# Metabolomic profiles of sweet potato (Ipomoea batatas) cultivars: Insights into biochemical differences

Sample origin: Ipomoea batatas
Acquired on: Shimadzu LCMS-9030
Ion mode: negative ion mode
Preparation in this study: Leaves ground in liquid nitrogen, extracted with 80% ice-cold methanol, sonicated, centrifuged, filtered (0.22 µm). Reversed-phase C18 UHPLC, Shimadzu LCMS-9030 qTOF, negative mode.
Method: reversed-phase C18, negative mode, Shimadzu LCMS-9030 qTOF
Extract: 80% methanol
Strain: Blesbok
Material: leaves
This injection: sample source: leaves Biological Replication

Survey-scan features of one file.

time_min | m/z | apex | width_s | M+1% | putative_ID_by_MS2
7.85 | 566.1523 | 6.7e3 | 13 | 36 |
7.85 | 530.1753 | 3.8e3 | 9 | - |
7.85 | 917.4954 | 1.4e4 | 12 | - |
7.85 | 280.1726 | 4.3e3 | 3 | - |
7.86 | 549.1811 | 9.2e3 | 13 | - |
7.86 | 447.4424 | 6.7e3 | 11 | - |
7.87 | 448.6187 | 3.9e3 | 18 | - |
7.87 | 448.7168 | 4.1e3 | 13 | - |
7.88 | 447.6976 | 6.1e3 | 3 | - |
7.88 | 897.5196 | 5.8e3 | 10 | - |
7.88 | 450.2623 | 7.0e3 | 19 | - |
7.88 | 447.8029 | 6.1e3 | 17 | - |
7.89 | 279.2333 | 1.2e4 | 12 | - |
7.89 | 918.4986 | 7.6e3 | 11 | 36 |
7.89 | 448.4127 | 3.8e3 | 19 | - |
7.89 | 447.8228 | 5.6e3 | 10 | - |
7.89 | 448.0403 | 4.8e3 | 12 | - |
7.89 | 447.9661 | 4.8e3 | 17 | - |
7.89 | 447.6712 | 4.7e3 | 12 | - |
7.89 | 448.1161 | 4.3e3 | 10 | - |
7.90 | 447.2529 | 6.2e5 | 23 | 43 |
7.90 | 279.1682 | 2.2e4 | 18 | 19 |
7.90 | 448.0128 | 5.9e3 | 7 | 54 |
7.90 | 448.3911 | 5.5e3 | 11 | - |
7.90 | 448.1395 | 4.7e3 | 5 | - |
7.90 | 447.8703 | 4.1e3 | 18 | - |
7.90 | 448.1905 | 4.1e3 | 17 | - |
7.90 | 448.6911 | 3.8e3 | 18 | - |
7.90 | 447.5930 | 4.7e3 | 7 | - |
7.90 | 895.5132 | 3.7e4 | 10 | 48 |
7.91 | 448.2167 | 4.5e3 | 18 | - |
7.91 | 448.0880 | 4.0e3 | 17 | 87 |
7.91 | 447.9916 | 4.1e3 | 8 | - |
7.92 | 892.4828 | 6.5e3 | 19 | 40 |
7.93 | 522.1647 | 1.1e4 | 11 | - |
7.93 | 185.0219 | 4.8e3 | 15 | - |
7.94 | 891.4795 | 1.3e4 | 20 | - |
7.95 | 521.1624 | 3.0e4 | 11 | - |
7.95 | 478.2947 | 6.1e3 | 14 | 30 | C23H45NO7P-
7.95 | 523.1652 | 3.7e3 | 11 | - |
7.96 | 280.1746 | 3.9e3 | 3 | - |
7.99 | 619.2575 | 9.2e3 | 6 | 42 |
8.02 | 871.5040 | 5.8e3 | 8 | - |
8.02 | 340.2037 | 5.4e3 | 7 | - |
8.03 | 869.4973 | 3.9e4 | 8 | - |
8.03 | 447.7507 | 5.6e3 | 3 | - |
8.03 | 447.5593 | 4.6e3 | 4 | - |
8.03 | 280.1703 | 3.9e3 | 4 | - |
8.04 | 339.2004 | 2.4e4 | 7 | - |
8.04 | 870.5007 | 1.8e4 | 7 | - |
8.04 | 447.4421 | 5.0e3 | 4 | - |
8.10 | 443.2482 | 1.5e4 | 6 | 40 |
8.10 | 843.4819 | 1.5e4 | 9 | 41 | C40H77O14P2-
8.11 | 421.2370 | 4.4e5 | 25 | 26 | C20H38O7P-
8.13 | 489.2243 | 1.4e4 | 20 | - |
8.15 | 447.4015 | 5.6e3 | 3 | - |
8.15 | 865.4637 | 5.5e3 | 10 | 44 |
8.16 | 591.2627 | 2.0e4 | 7 | - |
8.18 | 592.2660 | 8.0e3 | 7 | 28 |
8.25 | 421.3817 | 4.6e3 | 11 | - |
8.30 | 423.3978 | 7.0e3 | 2 | - |
8.32 | 421.3670 | 5.5e3 | 2 | - |
8.33 | 523.1778 | 1.0e4 | 10 | - |
8.33 | 255.1750 | 8.9e3 | 11 | - |
8.34 | 423.2526 | 4.1e5 | 18 | 25 | C20H40O7P-
8.34 | 847.5125 | 5.8e3 | 8 | - |
8.34 | 524.1806 | 3.7e3 | 9 | 56 |
8.34 | 255.2331 | 4.7e3 | 11 | - |
8.35 | 869.4947 | 7.3e3 | 9 | 44 |
8.35 | 425.2584 | 1.9e4 | 13 | 13 |
8.37 | 491.2401 | 1.9e4 | 20 | - |
8.37 | 424.3807 | 4.0e3 | 10 | - |
8.40 | 492.2435 | 4.8e3 | 19 | - |
8.47 | 872.5220 | 9.3e3 | 18 | 62 |
8.49 | 786.5757 | 8.5e3 | 17 | 51 | C43H80NO11-
8.49 | 776.5469 | 5.7e3 | 16 | 48 |
8.59 | 383.1901 | 5.9e3 | 7 | 37 |
8.65 | 517.2560 | 1.1e4 | 13 | - | C23H43NaO9P-
8.65 | 449.2683 | 1.7e5 | 12 | 24 |
8.89 | 409.3119 | 2.3e4 | 5 | 34 |
8.94 | 473.2835 | 2.0e4 | 14 | - |
8.95 | 474.2869 | 6.2e3 | 14 | - |
8.96 | 605.2783 | 1.3e4 | 6 | - |
8.97 | 606.2818 | 6.4e3 | 5 | 23 |
9.03 | 431.3174 | 1.1e4 | 7 | 37 |
9.06 | 475.2842 | 1.2e4 | 12 | 27 |
9.21 | 535.3867 | 4.1e3 | 118 | - |
9.33 | 619.4231 | 6.5e3 | 9 | 43 |
9.42 | 355.3224 | 8.0e3 | 6 | - |
9.57 | 607.4229 | 6.3e3 | 9 | 40 |
9.81 | 457.3727 | 3.8e3 | 69 | - |
9.88 | 831.5052 | 4.1e3 | 20 | - |
9.91 | 683.4673 | 5.6e3 | 80 | - | C38H69O8P [M-H]-
10.04 | 611.4097 | 8.2e3 | 8 | - |
10.04 | 621.4386 | 1.5e4 | 10 | 44 |
10.05 | 477.2996 | 5.8e3 | 10 | - |
10.05 | 451.2840 | 6.8e3 | 14 | 28 |
10.14 | 973.5536 | 9.3e3 | 8 | 47 |
10.14 | 984.5914 | 4.4e3 | 8 | - |
10.15 | 935.5764 | 1.1e4 | 8 | 55 |
